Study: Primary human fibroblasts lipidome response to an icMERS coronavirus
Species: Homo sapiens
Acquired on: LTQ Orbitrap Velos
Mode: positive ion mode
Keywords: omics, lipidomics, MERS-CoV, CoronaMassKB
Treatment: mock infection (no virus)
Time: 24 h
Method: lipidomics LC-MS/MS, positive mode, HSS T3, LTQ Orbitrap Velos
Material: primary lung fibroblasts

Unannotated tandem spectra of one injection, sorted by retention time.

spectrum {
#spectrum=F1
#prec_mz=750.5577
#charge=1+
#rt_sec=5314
        Mass        Abund
=========================
     184.073        100.0
     185.076         21.8
     186.077         15.1
     280.079          6.5
     364.759          7.8
     387.912          6.0
     433.802          6.1
     626.582          9.4
}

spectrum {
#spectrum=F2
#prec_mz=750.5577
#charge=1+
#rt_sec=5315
        Mass        Abund
=========================
     184.062         41.8
     185.195         12.5
     297.336          8.7
     303.935          8.8
     364.388         15.6
     365.347         13.0
     390.342         16.0
     461.977         11.1
     479.417         19.4
     495.504          9.1
     522.368          8.3
     546.587         10.5
     611.779         12.1
     619.474         10.2
     626.739        100.0
     647.515         10.2
     663.770         28.9
     665.455         11.3
     687.864         12.2
     690.725         17.1
     691.610         16.0
     692.763         32.3
     705.560         19.5
     707.643         11.4
     715.087         14.6
     719.684          9.1
     732.811         84.7
     734.005         12.8
}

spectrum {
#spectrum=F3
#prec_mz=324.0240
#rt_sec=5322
        Mass        Abund
=========================
     222.977         19.3
     264.003         46.0
     264.987        100.0
}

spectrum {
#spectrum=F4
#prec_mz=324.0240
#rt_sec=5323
        Mass        Abund
=========================
     123.059          5.8
     138.020          5.1
     179.204         18.9
     180.116          9.1
     207.955          4.1
     239.296         17.5
     242.107          4.6
     252.188          4.5
     257.182          9.2
     263.203         15.1
     264.049        100.0
     265.129         82.4
     266.186         19.3
     267.226          4.9
     268.237          5.0
     279.327         10.4
     280.283          8.0
     282.112         11.9
     288.318          4.6
     290.302          7.0
     296.294          4.8
     305.323         30.7
     306.335         67.7
     307.284         39.6
}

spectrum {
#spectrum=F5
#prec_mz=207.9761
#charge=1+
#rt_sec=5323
        Mass        Abund
=========================
     127.088          0.8
     151.057          0.8
     166.086          1.7
     190.156          1.2
     196.169          1.0
     207.976        100.0
}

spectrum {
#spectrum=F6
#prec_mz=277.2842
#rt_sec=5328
        Mass        Abund
=========================
     132.080         33.3
     146.088        100.0
     203.118          9.3
     217.223          9.0
     218.917          5.7
     221.201          5.8
     235.241          4.3
     259.325         16.5
     260.294          5.7
}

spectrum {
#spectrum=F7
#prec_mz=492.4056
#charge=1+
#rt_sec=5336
        Mass        Abund
=========================
     270.265         28.5
     292.051          7.6
     294.352          7.7
     311.342          7.4
     342.133         11.8
     353.081         11.2
     366.352          7.4
     385.162          8.5
     392.426          7.1
     406.861          8.3
     409.128          9.8
     418.222          9.7
     419.302          7.5
     421.373          8.9
     429.107         13.2
     432.370         26.1
     433.177         17.3
     434.341         33.4
     447.432         59.7
     448.510          8.7
     449.381          7.3
     450.319         17.0
     451.217          7.3
     457.396         12.7
     462.001         10.0
     474.481        100.0
     475.504         58.2
     483.742         23.2
}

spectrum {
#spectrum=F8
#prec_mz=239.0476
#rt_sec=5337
        Mass        Abund
=========================
      89.022          6.1
     109.043          4.0
     133.067         12.4
     135.124          4.1
     151.077          6.7
     177.108          4.9
     178.997        100.0
     181.178          6.9
     193.085          5.8
     195.153          7.1
     196.037          7.1
     197.018         20.1
     221.141         45.0
}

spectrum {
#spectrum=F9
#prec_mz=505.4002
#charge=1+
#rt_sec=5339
        Mass        Abund
=========================
     272.786          6.9
     277.225          6.0
     283.250          5.2
     290.250          5.8
     303.194          6.2
     305.182         13.5
     347.380         12.4
     355.004          5.4
     357.178          8.1
     366.174          5.3
     386.007          7.6
     406.418         10.9
     409.204          9.6
     416.807          7.3
     417.509          5.7
     420.926         11.3
     431.175         12.0
     443.515         10.2
     445.356         27.0
     446.330         12.5
     447.291         31.5
     459.367         20.0
     469.482         23.0
     487.447        100.0
     488.337         39.5
     488.974          6.6
     496.203          8.1
     497.071         30.8
}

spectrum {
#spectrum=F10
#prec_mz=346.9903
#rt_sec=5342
        Mass        Abund
=========================
     111.985          7.4
     118.100         16.4
     122.894          6.4
     132.952         11.0
     151.172         37.8
     177.080          6.4
     202.257         31.5
     212.208          6.2
     216.117         12.8
     217.976         10.2
     219.193          6.6
     230.273         17.7
     259.204         12.1
     260.212          7.5
     262.007         22.0
     275.275         10.1
     276.263         10.1
     287.044         12.5
     289.224         13.3
     301.181          9.1
     303.251         18.8
     305.225         25.0
     312.279          7.0
     318.322         12.5
     319.310         20.7
     328.386          9.0
     329.272        100.0
     330.213         33.1
}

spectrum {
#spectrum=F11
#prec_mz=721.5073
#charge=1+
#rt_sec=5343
        Mass        Abund
=========================
     184.025         67.5
     356.281         20.9
     390.136         18.6
     391.173         16.4
     479.468         18.0
     491.409         16.4
     565.460         24.2
     577.508         23.3
     580.377         19.1
     595.424         32.6
     597.537         37.0
     615.404         18.5
     636.615         17.2
     637.383         33.6
     639.591         26.1
     650.052         17.5
     660.899         18.5
     661.709        100.0
     662.827         37.0
     663.728         26.8
     677.319         18.9
     685.053         21.6
     686.160         18.0
     703.149         49.0
     703.976         71.0
     704.716         99.9
     705.733         50.3
     712.894         23.1
}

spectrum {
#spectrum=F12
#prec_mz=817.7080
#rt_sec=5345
        Mass        Abund
=========================
     184.001        100.0
     185.054         25.1
     186.050          5.1
     547.772          4.0
     698.037          4.0
     717.270          6.0
     733.437          5.0
     757.645          7.2
     758.554          7.2
     781.896          7.5
     799.800         42.1
     800.826          4.8
}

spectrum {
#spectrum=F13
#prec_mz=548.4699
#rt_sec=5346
        Mass        Abund
=========================
     275.243          7.2
     305.227         14.3
     312.315          5.8
     333.250          5.9
     383.332          8.9
     413.396          5.5
     417.329          5.7
     419.425          7.9
     436.327          7.6
     449.383         11.7
     463.284         18.5
     464.010         11.7
     471.520         12.4
     475.414        100.0
     477.467          6.2
     488.205         19.5
     489.391         28.9
     490.316         17.8
     491.194         10.6
     504.292         11.6
     506.266          6.6
     512.320         10.2
     513.733          5.5
     529.886          9.8
     530.600         43.7
     531.578         62.4
     532.301          9.1
     540.112         32.6
}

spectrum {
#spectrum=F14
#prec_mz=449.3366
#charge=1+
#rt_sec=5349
        Mass        Abund
=========================
      92.877         41.0
     149.024        100.0
     150.025         73.9
     179.026         47.8
     204.775         36.8
     266.985         45.6
     315.763         41.9
     337.259         49.2
     380.804         43.1
     387.875         38.2
}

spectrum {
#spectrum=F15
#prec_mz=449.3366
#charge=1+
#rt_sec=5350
        Mass        Abund
=========================
      85.061         12.7
      86.091          9.4
      99.115          7.0
     100.111          8.2
     142.137         25.5
     165.150          8.1
     179.102         10.1
     276.240          6.9
     289.350         32.4
     290.263         46.8
     291.248         68.3
     295.203          5.3
     308.287         13.8
     309.357         20.6
     322.242          5.4
     349.361         11.1
     367.288         11.7
     387.016          9.2
     389.397         46.1
     391.286         35.7
     405.062          8.5
     407.301         12.0
     413.452         13.6
     414.477          5.6
     421.430          6.8
     431.402        100.0
     432.451         18.3
     433.245          8.5
}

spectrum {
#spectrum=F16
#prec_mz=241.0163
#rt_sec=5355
        Mass        Abund
=========================
     180.158         11.5
     181.000        100.0
     181.953         81.8
     182.970          9.5
     194.906          9.4
     199.125         13.1
     223.161         59.5
     224.220          5.2
}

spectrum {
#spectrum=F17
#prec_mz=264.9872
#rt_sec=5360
        Mass        Abund
=========================
     221.993          8.2
     222.977        100.0
     223.978         69.3
     224.979         28.2
     264.987         73.7
}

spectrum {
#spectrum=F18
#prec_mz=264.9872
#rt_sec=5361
        Mass        Abund
=========================
      95.085          4.1
     107.120          6.8
     119.005          4.2
     132.125         91.2
     133.121         74.9
     134.135         14.9
     149.095         12.0
     151.127          7.3
     179.058          6.4
     181.102         25.9
     191.126          7.1
     204.030         15.4
     205.141         22.9
     206.038          6.5
     207.073          6.7
     221.246          9.3
     223.181          4.6
     229.196         12.0
     237.207          9.8
     246.282         13.2
     247.194        100.0
     248.110         16.0
}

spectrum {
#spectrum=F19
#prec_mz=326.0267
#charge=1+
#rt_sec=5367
        Mass        Abund
=========================
     223.978          5.0
     224.979         34.4
     266.005         39.4
     266.989        100.0
}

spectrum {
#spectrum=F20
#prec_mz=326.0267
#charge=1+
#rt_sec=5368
        Mass        Abund
=========================
      97.088          4.8
     137.107          5.4
     249.130          4.2
     251.219          4.3
     263.061          4.4
     265.183          5.3
     265.990        100.0
     266.994         46.6
     268.067          5.4
     280.333          4.7
     283.311          4.2
     307.280         13.8
     308.216         26.1
     309.202         14.0
}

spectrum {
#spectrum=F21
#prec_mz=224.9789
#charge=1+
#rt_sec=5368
        Mass        Abund
=========================
     105.033          0.8
     108.904          0.9
     138.000          2.8
     162.000          1.2
     164.922          0.8
     166.957         15.1
     166.978          0.6
     179.027          2.9
     183.113          1.9
     184.968          0.7
     196.966          1.9
     207.977          0.6
     224.979        100.0
}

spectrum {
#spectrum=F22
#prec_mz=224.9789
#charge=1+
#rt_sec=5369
        Mass        Abund
=========================
     127.015          6.9
     137.031          8.0
     152.151          5.8
     154.985          9.5
     165.136          9.5
     168.163         20.7
     179.012         99.1
     183.100         22.3
     184.043         22.1
     189.202          6.1
     193.199          4.3
     207.192        100.0
}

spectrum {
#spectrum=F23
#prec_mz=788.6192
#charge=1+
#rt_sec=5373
        Mass        Abund
=========================
     184.018        100.0
     703.529          4.7
     770.832         16.1
     771.798          7.2
}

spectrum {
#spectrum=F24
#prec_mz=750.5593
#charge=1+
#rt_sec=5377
        Mass        Abund
=========================
     109.882          6.0
     171.126          6.0
     184.073        100.0
     185.077         24.5
     195.018          5.3
     277.292          6.8
     312.109          5.4
     337.334          6.8
     388.356          5.5
     412.277          6.1
     552.475          5.9
     567.089          7.3
     571.718          6.7
     596.994          6.2
     626.583         12.5
}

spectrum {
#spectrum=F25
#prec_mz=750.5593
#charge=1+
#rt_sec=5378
        Mass        Abund
=========================
     184.110         39.5
     185.077         12.8
     282.926         16.0
     361.308         10.3
     364.318         35.1
     387.294         31.7
     390.238          8.9
     494.568         14.1
     518.178         13.5
     551.512         13.2
     605.856         14.9
     607.358          9.3
     626.807        100.0
     627.882         12.9
     638.809          9.2
     644.350          9.2
     658.854          9.1
     663.599         13.3
     665.430         32.8
     666.363          9.3
     669.006         13.5
     690.541         35.3
     704.567         10.9
     706.358         10.4
     714.670         13.3
     715.610         35.6
     732.442         53.8
     733.133         71.8
}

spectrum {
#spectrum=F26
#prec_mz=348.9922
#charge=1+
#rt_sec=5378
        Mass        Abund
=========================
     109.856         31.1
     117.891         43.0
     145.095         34.8
     171.095         43.1
     172.204         32.0
     199.983         33.7
     209.070         39.5
     215.063         35.5
     229.051         40.9
     288.982        100.0
     294.137         33.4
     323.676         37.7
}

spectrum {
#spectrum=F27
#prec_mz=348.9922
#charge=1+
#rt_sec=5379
        Mass        Abund
=========================
      85.074         13.5
      86.060         14.3
     105.004          6.6
     135.029          7.8
     137.075         18.7
     165.183          6.5
     169.075          7.9
     195.096         37.9
     205.150         15.2
     206.938          6.2
     217.168          6.7
     229.029          8.9
     237.262          7.1
     248.107          5.3
     259.191          7.6
     263.009          8.0
     267.044         22.3
     279.234         16.7
     289.235         66.6
     291.185          9.3
     293.281         15.0
     303.334          7.3
     306.228         13.4
     320.772          7.2
     331.355        100.0
     332.021          5.3
     340.264         17.5
     341.089          9.0
}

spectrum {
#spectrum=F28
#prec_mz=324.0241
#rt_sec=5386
        Mass        Abund
=========================
      95.056          6.5
     165.115          7.1
     169.121          4.3
     179.119         16.1
     180.142         20.9
     206.214          4.9
     209.079          6.1
     210.239          9.5
     212.165         10.2
     224.267          4.3
     253.224          6.4
     263.974        100.0
     265.027         77.0
     266.119         36.8
     278.218         10.6
     281.171          9.2
     282.171         14.7
     305.378         18.9
     306.252         79.1
     307.333         13.2
}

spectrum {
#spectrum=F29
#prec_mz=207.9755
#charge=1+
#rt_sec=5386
        Mass        Abund
=========================
     104.133          1.0
     166.086          2.5
     190.123          1.8
     190.159          1.4
     202.927          0.9
     207.976        100.0
}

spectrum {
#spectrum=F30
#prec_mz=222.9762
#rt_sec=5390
        Mass        Abund
=========================
      97.099          7.1
     113.086         12.1
     121.127          5.8
     135.061          6.0
     149.153          8.6
     151.149          4.0
     163.108         28.6
     165.077         16.0
     170.145          6.0
     176.183          5.8
     177.090         21.8
     180.230          6.0
     181.999         26.0
     205.188        100.0
     206.916         21.9
}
